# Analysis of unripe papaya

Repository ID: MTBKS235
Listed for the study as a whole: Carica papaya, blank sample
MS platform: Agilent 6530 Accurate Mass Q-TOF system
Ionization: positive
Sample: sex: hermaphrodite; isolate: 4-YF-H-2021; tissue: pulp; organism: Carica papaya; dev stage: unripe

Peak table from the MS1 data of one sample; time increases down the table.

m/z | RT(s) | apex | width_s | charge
188.086 | 117 | 1.5e3 | 2 | -
498.139 | 117 | 1.3e3 | 4 | -
691.146 | 117 | 1.2e3 | 3 | -
255.097 | 118 | 2.2e3 | 6 | -
659.195 | 118 | 1.9e3 | 3 | 1
152.068 | 118 | 1.7e3 | 1 | -
424.157 | 118 | 1.7e3 | 1 | -
757.172 | 118 | 1.6e3 | 3 | -
429.173 | 118 | 1.4e3 | 5 | -
235.098 | 118 | 3.1e3 | 6 | -
216.087 | 118 | 1.9e3 | 5 | -
174.071 | 118 | 1.7e3 | 8 | -
561.040 | 118 | 3.0e3 | 3 | -
495.017 | 118 | 2.0e3 | 5 | -
281.570 | 118 | 1.4e3 | 1 | -
140.068 | 118 | 1.4e3 | 3 | -
432.168 | 118 | 3.3e3 | 3 | -
448.166 | 118 | 2.9e3 | 4 | -
126.054 | 118 | 2.4e3 | 6 | -
194.066 | 119 | 3.9e3 | 2 | -
208.065 | 119 | 3.3e3 | 6 | -
363.110 | 119 | 2.6e3 | 2 | -
821.155 | 119 | 2.1e3 | 2 | -
243.093 | 119 | 1.7e3 | 2 | -
270.119 | 119 | 1.5e3 | 3 | -
170.078 | 119 | 1.5e3 | 6 | -
410.162 | 119 | 1.2e3 | 5 | -
222.094 | 119 | 2.2e3 | 1 | -
424.152 | 119 | 1.9e3 | 3 | -
213.085 | 119 | 1.9e3 | 4 | -
155.020 | 119 | 1.3e3 | 4 | -
462.179 | 119 | 2.8e3 | 4 | -
385.090 | 119 | 2.1e3 | 3 | -
275.107 | 119 | 1.7e3 | 5 | -
152.067 | 119 | 1.3e3 | 3 | -
199.090 | 120 | 3.4e3 | 3 | -
104.070 | 120 | 3.0e3 | 5 | -
458.160 | 120 | 1.9e3 | 3 | -
739.154 | 120 | 1.9e3 | 3 | -
614.180 | 120 | 1.9e3 | 5 | -
